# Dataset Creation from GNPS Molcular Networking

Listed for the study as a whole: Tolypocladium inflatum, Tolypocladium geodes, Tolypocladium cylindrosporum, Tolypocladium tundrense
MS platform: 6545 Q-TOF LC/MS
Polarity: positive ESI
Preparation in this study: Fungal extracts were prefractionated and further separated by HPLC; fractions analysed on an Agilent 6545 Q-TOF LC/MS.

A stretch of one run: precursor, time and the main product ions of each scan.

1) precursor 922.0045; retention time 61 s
  887.5456 | 6
  892.0495 | 13
  922.0084 | 100

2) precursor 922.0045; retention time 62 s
  426.2413 | 4
  628.3739 | 3
  677.9730 | 11
  777.7228 | 3
  785.7128 | 5
  922.0088 | 100

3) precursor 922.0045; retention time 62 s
  574.2928 | 9
  797.9573 | 12
  922.0057 | 100

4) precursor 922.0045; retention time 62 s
  299.9282 | 5
  350.9708 | 15
  677.9855 | 6
  922.0026 | 100

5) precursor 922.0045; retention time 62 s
  51.0033 | 76
  193.9996 | 9
  277.9187 | 61
  309.9669 | 34
  324.1650 | 23
  339.9441 | 24
  433.9395 | 30
  453.9545 | 6
  454.9326 | 18
  522.1221 | 14
  563.9648 | 26
  565.9559 | 79
  598.0338 | 10
  657.9677 | 54
  677.9706 | 77
  678.9506 | 60
  769.9638 | 19
  770.0214 | 11
  789.7770 | 12
  789.9854 | 100
  807.9874 | 11
  922.0055 | 90

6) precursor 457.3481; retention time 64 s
  58.0667 | 2
  87.0993 | 1
  129.1009 | 2
  170.1263 | 6
  184.0578 | 2
  217.1004 | 2
  283.1790 | 2
  284.1866 | 6
  285.1989 | 9
  372.8167 | 3
  457.3474 | 100

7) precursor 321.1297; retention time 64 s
  64.9767 | 23
  97.0755 | 6
  151.0844 | 19
  188.0628 | 8
  220.8569 | 14
  249.0365 | 23
  304.8306 | 17
  305.1883 | 15
  321.1306 | 100

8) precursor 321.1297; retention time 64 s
  82.0372 | 65
  109.0509 | 24
  180.8996 | 100
  180.9315 | 5

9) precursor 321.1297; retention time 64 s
  57.0461 | 89
  58.9599 | 23
  83.0607 | 100
  107.0462 | 20
  109.9931 | 58

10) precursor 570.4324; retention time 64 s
  58.0641 | 4
  288.9218 | 8
  486.3037 | 4
  509.3422 | 9
  525.3739 | 4
  570.4302 | 100

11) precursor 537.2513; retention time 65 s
  137.0692 | 8
  214.1548 | 17
  223.0934 | 16
  308.0835 | 3
  349.1765 | 18
  377.7157 | 19
  493.8174 | 7
  537.2508 | 100

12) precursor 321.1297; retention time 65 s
  58.0657 | 12
  188.0617 | 2
  239.1766 | 6
  248.8115 | 8
  251.0483 | 7
  303.1645 | 7
  321.1305 | 100

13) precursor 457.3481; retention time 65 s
  58.0643 | 10
  123.0788 | 4
  157.1315 | 16
  259.2130 | 2
  260.2108 | 13
  269.1935 | 3
  284.1939 | 11
  299.2043 | 6
  320.9671 | 5
  421.7545 | 2
  457.3475 | 100

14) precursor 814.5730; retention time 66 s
  187.1399 | 3
  204.1708 | 2
  226.9507 | 6
  709.9140 | 11
  739.5042 | 11
  748.2360 | 7
  772.0670 | 5
  776.8063 | 25
  787.1634 | 4
  814.5734 | 100

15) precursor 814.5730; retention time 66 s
  112.0728 | 40
  204.1720 | 27
  205.1730 | 36
  214.1557 | 23
  215.1315 | 16
  328.2194 | 10
  374.2778 | 13
  385.2417 | 35
  413.2698 | 33
  487.3466 | 18
  498.3650 | 24
  526.3478 | 46
  527.3581 | 69
  584.4126 | 38
  597.3980 | 16
  612.2686 | 15
  612.3984 | 14
  630.4440 | 22
  742.5117 | 39
  786.4045 | 15
  799.8334 | 25
  814.5730 | 100

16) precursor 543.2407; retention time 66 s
  431.8988 | 6
  473.2048 | 4
  484.3134 | 10
  486.1193 | 12
  496.7997 | 3
  502.2100 | 17
  513.2308 | 16
  526.7558 | 9
  528.7095 | 6
  543.2376 | 100

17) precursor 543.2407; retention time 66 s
  94.0263 | 13
  203.0622 | 33
  247.0669 | 28
  269.1854 | 42
  269.2057 | 12
  272.1611 | 76
  301.1409 | 75
  317.8086 | 80
  322.1749 | 55
  350.1162 | 21
  363.2020 | 94
  397.1748 | 79
  399.1854 | 34
  415.1861 | 14
  418.1949 | 45
  428.7122 | 85
  437.2304 | 13
  497.2349 | 17
  498.2235 | 91
  518.3253 | 44
  528.2381 | 11
  543.2394 | 100

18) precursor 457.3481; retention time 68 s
  103.0861 | 4
  171.1467 | 8
  259.2087 | 12
  284.1927 | 11
  344.8761 | 2
  412.2870 | 6
  413.2966 | 7
  427.7517 | 2
  440.7520 | 5
  457.3477 | 100

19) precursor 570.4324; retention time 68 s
  312.2290 | 9
  350.8909 | 5
  383.1243 | 6
  397.2785 | 20
  496.7042 | 5
  502.7956 | 6
  552.3808 | 12
  554.7200 | 10
  558.5472 | 5
  570.4304 | 100

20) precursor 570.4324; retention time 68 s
  58.0649 | 100
  99.0992 | 21
  112.0728 | 32
  131.0900 | 5
  157.1326 | 29
  174.1579 | 71
  199.1743 | 19
  214.1487 | 30
  227.1731 | 46
  259.2080 | 13
  260.2163 | 23
  281.1598 | 3
  312.2300 | 34
  328.2383 | 7
  339.9949 | 18
  378.7029 | 15
  392.7607 | 3
  434.7489 | 10
  484.7418 | 3

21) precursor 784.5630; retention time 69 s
  102.0907 | 2
  174.1615 | 4
  215.1361 | 2
  259.2075 | 1
  283.1971 | 1
  312.2268 | 2
  328.2158 | 1
  329.2149 | 1
  413.2755 | 1
  441.3078 | 3
  499.3685 | 1
  594.3924 | 2
  638.8112 | 2
  682.4619 | 1
  765.6691 | 2
  784.5635 | 100

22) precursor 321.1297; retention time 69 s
  150.9776 | 5
  192.9090 | 11
  233.8394 | 5
  249.0382 | 8
  273.7846 | 9
  321.1278 | 100

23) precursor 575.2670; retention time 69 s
  89.0607 | 3
  268.1225 | 2
  337.1443 | 6
  359.3910 | 1
  393.1745 | 4
  530.7186 | 3
  575.2672 | 100

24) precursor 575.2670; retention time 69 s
  71.0511 | 10
  142.0462 | 28
  144.0645 | 29
  166.0460 | 53
  222.0929 | 12
  251.1005 | 21
  268.1237 | 10
  274.1180 | 15
  278.1103 | 39
  283.2099 | 22
  306.1422 | 50
  307.1522 | 13
  319.1356 | 27
  337.1465 | 100
  338.1486 | 48
  375.1554 | 16
  392.1872 | 13
  393.1733 | 85
  394.1759 | 53
  516.2949 | 12
  550.3285 | 14
  575.2692 | 76

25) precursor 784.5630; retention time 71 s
  157.1368 | 10
  174.1740 | 6
  187.1434 | 14
  204.0881 | 12
  215.1374 | 35
  310.2152 | 5
  314.2301 | 6
  328.2218 | 65
  341.2463 | 5
  367.2670 | 6
  413.2752 | 16
  424.2998 | 11
  441.3044 | 41
  442.3105 | 7
  508.3432 | 18
  509.3080 | 7
  509.3466 | 5
  526.3578 | 27
  665.4656 | 5
  713.5059 | 8
  740.5126 | 9
  784.5637 | 100

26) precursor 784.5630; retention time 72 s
  58.0648 | 9
  162.0756 | 11
  215.1389 | 41
  275.2051 | 9
  283.2017 | 8
  312.2253 | 11
  328.2205 | 35
  329.2278 | 10
  341.2151 | 8
  344.2592 | 7
  397.2756 | 15
  441.3026 | 16
  442.3107 | 31
  498.3641 | 13
  508.3409 | 7
  526.3573 | 36
  527.3577 | 12
  528.3733 | 9
  570.4213 | 7
  611.4116 | 7
  740.5061 | 11
  784.5615 | 100

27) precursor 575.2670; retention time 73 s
  113.0731 | 20
  145.0675 | 11
  182.0684 | 7
  198.0232 | 15
  205.0824 | 12
  251.0995 | 33
  268.1255 | 36
  269.1319 | 14
  294.1029 | 8
  306.1398 | 15
  337.0937 | 13
  337.1463 | 100
  339.1552 | 16
  350.1709 | 16
  375.1541 | 8
  393.1744 | 64
  394.1741 | 22
  395.1911 | 7
  427.9879 | 18
  434.2661 | 7
  494.7103 | 13
  575.2640 | 47

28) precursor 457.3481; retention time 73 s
  86.0938 | 6
  344.8309 | 9
  412.2821 | 19
  412.7692 | 3
  413.2872 | 8
  433.2993 | 6
  433.3449 | 1
  457.3492 | 100

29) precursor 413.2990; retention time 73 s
  86.0580 | 20
  187.1413 | 5
  242.1712 | 31
  328.2477 | 2
  369.8157 | 23
  413.2995 | 100

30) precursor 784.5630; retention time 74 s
  86.0958 | 1
  129.1038 | 9
  215.1369 | 6
  328.2267 | 4
  367.2279 | 5
  411.2949 | 2
  458.3471 | 2
  509.3464 | 2
  611.4214 | 3
  634.2422 | 1
  784.5630 | 100

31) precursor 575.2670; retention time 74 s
  308.1935 | 4
  337.1458 | 2
  393.1713 | 3
  435.1621 | 3
  440.2405 | 9
  551.3029 | 2
  566.7377 | 8
  575.2658 | 100

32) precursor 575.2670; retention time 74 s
  117.9867 | 18
  221.0903 | 55
  230.1242 | 29
  251.0979 | 6
  251.1190 | 7
  294.1375 | 32
  306.1407 | 8
  307.1450 | 16
  333.1484 | 11
  337.1461 | 80
  338.1508 | 27
  339.1631 | 20
  365.1388 | 15
  375.1670 | 15
  376.1480 | 18
  393.1710 | 26
  394.1713 | 42
  447.2053 | 19
  462.2025 | 17
  532.3658 | 17
  559.2375 | 10
  575.2689 | 100

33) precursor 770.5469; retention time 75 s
  341.1422 | 65
  476.2023 | 20
  634.2026 | 13
  726.8101 | 17
  727.5690 | 13
  770.5488 | 100

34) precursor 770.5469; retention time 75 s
  187.1445 | 100
  233.0287 | 10
  286.1946 | 24
  312.2257 | 51
  312.2606 | 2
  328.2199 | 33
  368.2626 | 14
  369.2447 | 27
  441.3019 | 19
  508.3431 | 27
  526.3550 | 23
  593.3939 | 39
  650.8499 | 41
  752.5393 | 50
  770.5513 | 25

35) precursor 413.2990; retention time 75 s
  71.9812 | 26
  86.0598 | 100
  90.9771 | 17
  102.0905 | 47
  193.0566 | 55
  212.8533 | 22
  239.7856 | 3
  303.8046 | 14

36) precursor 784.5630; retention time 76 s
  100.0743 | 16
  282.1761 | 18
  299.2101 | 8
  312.2239 | 34
  328.2201 | 32
  329.2213 | 9
  331.2284 | 10
  345.2656 | 9
  356.2555 | 8
  397.2778 | 7
  413.2703 | 30
  414.2742 | 13
  441.3021 | 42
  442.3038 | 14
  509.3497 | 9
  526.3588 | 36
  527.3627 | 17
  593.3978 | 14
  712.5075 | 10
  739.5019 | 10
  766.3913 | 6
  784.5640 | 100

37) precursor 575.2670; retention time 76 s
  268.1284 | 10
  304.9139 | 8
  316.1933 | 14
  337.1465 | 14
  432.8247 | 17
  508.8257 | 11
  551.3354 | 8
  555.7178 | 11
  575.2714 | 100

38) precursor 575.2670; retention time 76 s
  265.0247 | 4
  268.1225 | 15
  278.1111 | 5
  292.1506 | 12
  306.1298 | 46
  337.1456 | 35
  338.1516 | 35
  339.1583 | 100
  364.1361 | 9
  393.1744 | 11
  395.1824 | 31
  410.7200 | 8
  507.2365 | 21
  543.2388 | 7
  575.2698 | 26

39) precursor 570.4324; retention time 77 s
  418.7768 | 16
  484.2814 | 16
  527.0569 | 61
  551.7842 | 22
  570.4285 | 100

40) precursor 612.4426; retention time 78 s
  58.0642 | 17
  174.1582 | 20
  269.1868 | 17
  354.2382 | 10
  489.6661 | 8
  527.3599 | 5
  545.2469 | 7
  568.4038 | 3
  587.3521 | 3
  590.7504 | 16
  612.4438 | 100

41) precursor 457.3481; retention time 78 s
  86.0961 | 13
  324.8914 | 7
  344.2631 | 4
  366.8268 | 4
  372.2238 | 7
  413.2987 | 28
  423.7565 | 15
  457.3493 | 100

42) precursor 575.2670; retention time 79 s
  362.1537 | 17
  428.8549 | 36
  440.8351 | 26
  487.7380 | 26
  535.7471 | 12
  575.2670 | 100

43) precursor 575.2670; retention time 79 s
  86.0966 | 85
  278.1123 | 27
  279.1420 | 21
  289.1579 | 14
  337.1436 | 86
  339.1607 | 52
  365.1402 | 100
  393.1707 | 55
  395.1906 | 71
  397.1949 | 16
  421.2036 | 15
  429.1948 | 49
  510.9481 | 50
  575.2655 | 90

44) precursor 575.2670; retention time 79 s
  86.0952 | 100
  191.0786 | 63
  230.8359 | 13
  237.0827 | 32
  300.9825 | 3
  337.1244 | 16
  349.1298 | 64
  377.1744 | 41
  393.1813 | 18
  395.1756 | 50
  518.2576 | 22

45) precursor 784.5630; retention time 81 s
  328.2240 | 8
  423.2919 | 8
  441.3127 | 1
  454.3025 | 2
  480.3604 | 5
  525.2240 | 3
  611.4088 | 5
  719.3597 | 1
  730.6057 | 1
  731.4062 | 1
  784.5637 | 100

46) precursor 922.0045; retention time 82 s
  877.6833 | 2
  902.7938 | 3
  922.0049 | 100

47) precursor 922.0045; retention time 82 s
  285.0034 | 3
  323.4022 | 4
  820.2234 | 2
  922.0079 | 100

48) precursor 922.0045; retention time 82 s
  229.9234 | 11
  247.0019 | 28
  258.9613 | 9
  453.9471 | 15
  493.9597 | 16
  565.9618 | 18
  582.0651 | 12
  659.2064 | 8
  675.9873 | 5
  677.9685 | 100
  678.6779 | 4
  678.9872 | 9
  680.9837 | 60
  715.1729 | 5
  789.9805 | 37
  790.9882 | 22
  922.0107 | 57

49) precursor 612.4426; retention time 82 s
  251.1364 | 16
  483.2210 | 24
  493.2350 | 5
  499.7064 | 7
  510.7190 | 5
  595.7005 | 3
  596.7020 | 26
  597.1517 | 14
  612.4426 | 100

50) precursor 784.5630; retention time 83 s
  129.1017 | 3
  175.1575 | 3
  259.2076 | 4
  439.8575 | 1
  739.5014 | 2
  747.6725 | 1
  784.5634 | 100

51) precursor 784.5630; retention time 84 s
  174.1620 | 3
  215.1366 | 7
  328.2241 | 4
  385.2821 | 2
  441.3094 | 9
  441.3528 | 1
  718.5680 | 2
  784.5645 | 100

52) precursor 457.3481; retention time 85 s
  58.0648 | 100
  70.0666 | 27
  86.0926 | 8
  154.0763 | 17
  171.1456 | 4

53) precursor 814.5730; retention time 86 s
  215.1360 | 29
  441.3054 | 16
  726.5463 | 10
  814.5742 | 100

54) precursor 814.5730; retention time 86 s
  102.0929 | 18
  187.1495 | 31
  199.1399 | 100
  215.1372 | 86
  328.2261 | 51
  423.2569 | 24
  441.3017 | 53
  442.3103 | 30
  480.3234 | 38
  482.3270 | 23
  487.5230 | 9
  498.3618 | 94
  508.3547 | 40
  526.3575 | 52
  527.3599 | 12
  612.4162 | 23
  645.5820 | 32
  646.3691 | 39
  722.7295 | 23
  814.5823 | 77

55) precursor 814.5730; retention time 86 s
  86.0960 | 42
  102.0924 | 100
  129.1004 | 26
  187.1454 | 20
  199.1444 | 5
  204.1697 | 31
  215.1419 | 48
  300.2282 | 15
  312.2282 | 15
  316.1381 | 18
  328.2236 | 21
  329.2261 | 26
  377.2700 | 12
  413.2766 | 12
  445.0941 | 11
  538.6873 | 30
  703.4481 | 16
  814.5750 | 42

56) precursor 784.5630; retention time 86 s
  526.3533 | 6
  746.2451 | 1
  754.3779 | 3
  766.4020 | 3
  769.2405 | 3
  784.5643 | 100

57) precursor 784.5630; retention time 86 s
  174.1563 | 51
  175.1635 | 12
  215.1372 | 32
  217.0208 | 12
  259.2128 | 49
  260.2108 | 23
  310.2099 | 20
  312.2276 | 14
  328.2200 | 74
  329.2226 | 29
  369.2490 | 16
  397.2816 | 20
  414.2762 | 23
  441.3041 | 40
  442.3027 | 25
  508.3463 | 24
  526.3571 | 60
  527.3638 | 21
  593.4133 | 12
  657.2924 | 13
  678.3280 | 26
  784.5613 | 100

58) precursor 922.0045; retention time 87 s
  855.8265 | 9
  914.9821 | 9
  922.0090 | 100

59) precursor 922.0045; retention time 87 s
  95.0106 | 47
  96.0135 | 29
  149.9462 | 26
  204.9868 | 16
  228.9071 | 9
  238.9523 | 10
  321.9290 | 3
  410.2937 | 8
  431.9427 | 19
  434.9504 | 19
  454.9250 | 12
  545.9557 | 13
  566.9421 | 16
  581.2025 | 39
  581.2687 | 2
  583.9699 | 28
  675.9705 | 23
  789.9793 | 26
  790.9818 | 9
  836.4197 | 3
  922.0087 | 100

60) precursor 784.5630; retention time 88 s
  58.0654 | 6
  187.1443 | 12
  441.3018 | 4
  487.9593 | 2
  499.3359 | 1
  591.8401 | 7
  612.4144 | 2
  716.6409 | 3
  784.5652 | 100

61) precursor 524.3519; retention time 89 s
  58.0673 | 100
  128.1071 | 70
  129.1043 | 58
  154.1322 | 44
  173.0741 | 89
  187.1414 | 65
  202.9235 | 15
  215.1409 | 26
  241.1544 | 14
  258.1961 | 88
  258.2375 | 4
  322.7900 | 20
  360.7292 | 70
  368.1929 | 34
  454.3248 | 16

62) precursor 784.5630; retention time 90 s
  199.1741 | 5
  328.2144 | 6
  413.8159 | 1
  423.2973 | 5
  441.3050 | 5
  739.5060 | 5
  784.5616 | 100

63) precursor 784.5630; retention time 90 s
  102.0902 | 32
  157.1321 | 14
  174.1587 | 48
  215.1381 | 51
  216.1437 | 14
  227.1753 | 19
  259.2124 | 18
  285.1910 | 13
  328.2252 | 39
  345.2695 | 23
  385.2382 | 26
  413.2712 | 12
  423.2909 | 15
  441.3046 | 100
  442.2969 | 11
  508.3517 | 11
  526.3564 | 12
  527.6545 | 11
  611.4092 | 13
  612.4066 | 19
  741.5060 | 11
  784.5658 | 85
